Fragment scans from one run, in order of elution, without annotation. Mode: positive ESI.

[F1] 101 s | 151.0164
[137.0297: 13.9 / 132.9029: 3.5 / 119.0191: 100.0 / 105.0035: 9.3 / 101.0085: 30.7 / 86.9928: 16.0 / 86.9641: 3.1 / 86.9559: 5.5 / 84.9598: 3.1 / 68.9823: 14.6]

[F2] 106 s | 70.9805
[70.9806: 85.3 / 56.9651: 100.0]

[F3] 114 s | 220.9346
[211.0828: 7.5 / 206.9664: 27.3 / 188.9563: 18.1 / 180.8949: 7.5 / 174.0553: 13.9 / 111.0530: 13.6 / 90.9768: 100.0 / 84.9598: 21.7 / 82.9449: 19.6 / 80.9479: 25.2]

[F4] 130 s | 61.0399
[61.0843: 1.0 / 61.0480: 100.0 / 61.0418: 16.0 / 61.0402: 19.6 / 61.0110: 1.8]

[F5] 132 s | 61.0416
[61.0843: 1.2 / 61.0479: 100.0 / 61.0418: 16.2 / 61.0402: 13.0 / 61.0110: 2.1]

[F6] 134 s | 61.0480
[61.0843: 2.3 / 61.0480: 100.0 / 61.0417: 16.1 / 61.0401: 23.1 / 61.0110: 7.3]

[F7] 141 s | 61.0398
[61.0843: 4.6 / 61.0479: 100.0 / 61.0416: 15.7 / 61.0400: 39.1 / 61.0109: 9.3]

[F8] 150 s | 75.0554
[75.0554: 100.0 / 58.0528: 3.2 / 58.0371: 10.5 / 58.0290: 54.2 / 57.0531: 33.9 / 57.0450: 22.0 / 57.0338: 4.3 / 56.9650: 2.1]

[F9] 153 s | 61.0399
[61.0844: 13.4 / 61.0480: 77.5 / 61.0400: 100.0 / 61.0109: 17.9]

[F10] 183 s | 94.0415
[94.0416: 100.0 / 77.0387: 15.2 / 66.0466: 20.6 / 53.0389: 28.4]

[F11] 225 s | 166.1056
[166.1058: 100.0 / 149.0964: 1.6 / 148.1123: 1.1 / 148.0760: 1.9 / 138.0914: 1.4 / 138.0549: 1.1 / 124.0759: 0.7 / 123.0806: 0.9 / 120.0809: 0.9 / 104.9634: 1.0]

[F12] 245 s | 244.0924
[198.0934: 27.0 / 197.0899: 4.3 / 181.0662: 100.0 / 180.0634: 21.2]

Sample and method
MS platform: Q Exactive HF
Study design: Surface water samples from Luxembourgish rivers were collected roughly every four weeks and concentrated by solid-phase extraction. Extracts were screened for pharmaceuticals and their transformation products by non-target LC-HRMS. The design allows comparison of sampling year and month.
Sample: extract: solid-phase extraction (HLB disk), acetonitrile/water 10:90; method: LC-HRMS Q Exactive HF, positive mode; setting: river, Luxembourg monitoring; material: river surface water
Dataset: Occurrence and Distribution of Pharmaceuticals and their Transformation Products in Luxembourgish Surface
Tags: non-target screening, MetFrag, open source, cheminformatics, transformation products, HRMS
